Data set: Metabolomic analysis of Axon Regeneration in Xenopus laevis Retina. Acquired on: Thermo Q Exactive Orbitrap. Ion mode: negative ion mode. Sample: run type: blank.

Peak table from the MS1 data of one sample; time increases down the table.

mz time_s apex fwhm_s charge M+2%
118.0133 16 9.0e4 33 - -
191.9454 16 5.7e4 18 - -
193.9248 16 4.4e4 10 - -
161.8488 16 3.9e4 20 - -
216.8997 16 3.4e4 13 - -
114.9249 19 5.0e4 33 - -
103.0024 21 4.4e4 18 - -
265.7498 24 8.0e4 30 - -
133.9296 24 7.4e4 36 - -
159.9728 24 6.3e4 30 - -
179.8631 24 5.0e4 30 - -
249.0989 24 4.8e4 20 - -
515.7857 24 4.0e4 13 - -
265.1477 24 4.0e4 23 - -
197.8890 24 3.8e4 13 - -
215.8678 26 5.7e4 33 - -
212.8433 29 6.3e4 23 - -
190.0032 29 5.8e4 36 - -
789.0971 29 5.4e4 23 - -
90.9147 29 5.2e4 18 - -
162.9309 29 4.9e4 20 - -
207.9305 29 4.4e4 28 - -
91.0894 29 4.4e4 25 - -
295.8800 29 3.9e4 25 - -
181.8809 31 7.5e4 28 - -
178.8831 31 6.6e4 15 - -
196.8105 31 4.0e4 13 - -
98.9477 34 5.6e4 71 - -
339.1996 34 5.1e4 43 - -
115.0024 34 4.9e4 25 - -
181.8770 36 8.6e4 36 - -
172.1094 36 7.7e4 94 - -
143.8911 36 7.1e4 41 - -
218.9877 36 6.6e4 25 - -
172.0633 36 5.8e4 43 - -
175.0602 36 4.8e4 10 - -
789.0809 36 4.6e4 28 - -
127.0000 39 6.6e4 48 - -
178.8754 41 9.2e4 15 - -
90.5174 41 7.6e4 213 - -
269.7458 41 7.3e4 38 - -
223.9191 41 7.2e4 36 - -
210.8451 41 6.9e4 38 - -
175.9586 41 6.6e4 30 - -
91.4904 41 6.4e4 74 - -
203.8190 41 5.8e4 46 - -
181.8757 41 4.6e4 41 - -
207.0068 41 4.5e4 18 - -
115.0136 44 8.1e4 109 - -
91.4898 44 7.0e4 56 - -
90.5180 44 6.6e4 15 - -
158.8702 44 6.3e4 25 - -
107.9328 44 5.9e4 36 - -
181.8599 44 5.6e4 41 - -
277.1303 44 4.1e4 23 - -
241.8985 46 8.2e4 13 - -
127.0388 46 4.2e4 43 - -
148.9378 46 4.1e4 20 - -
191.9281 49 8.1e4 96 - -
258.9156 49 7.8e4 89 - -
319.8892 49 6.3e4 58 - -
89.0061 52 4.3e4 25 - -
295.8801 54 9.3e4 10 - -
158.8746 54 8.4e4 41 - -
102.9220 54 7.4e4 66 - -
103.0024 54 4.8e4 56 - -
90.9326 57 7.4e4 30 - -
91.0802 57 5.3e4 30 - -
151.9465 57 5.0e4 20 - -
320.9018 57 4.8e4 33 - -
324.8358 59 8.1e4 33 - -
264.9272 59 6.9e4 13 - -
165.9388 59 6.9e4 46 - -
172.9932 59 6.3e4 18 - -
448.8448 59 5.9e4 20 - -
91.0728 59 5.8e4 23 - -
215.8678 59 5.1e4 10 - -
189.9351 62 7.2e4 43 - -
87.6771 62 6.9e4 96 - -
172.8668 62 5.3e4 61 - -
188.9119 64 7.3e4 91 - -
472.0379 64 5.2e4 23 - -
146.9222 67 8.7e4 91 - -
182.8958 67 8.6e4 180 - -
144.9421 67 6.1e4 74 - -
116.9331 67 5.3e4 66 - -
163.8383 67 4.5e4 28 - -
159.0064 69 7.6e4 195 - -
90.9689 69 6.1e4 129 - -
90.9228 69 5.4e4 63 - -
91.0753 69 4.7e4 15 - -
114.0183 69 4.5e4 15 - -
158.8693 72 4.1e4 36 - -
91.4900 77 6.9e4 178 - -
141.8669 77 4.4e4 28 - -
233.0273 79 9.3e4 201 - -
172.1104 79 8.4e4 114 - -
178.8834 79 8.2e4 46 - -
173.1172 79 8.1e4 53 - -
159.8776 79 5.6e4 76 - -
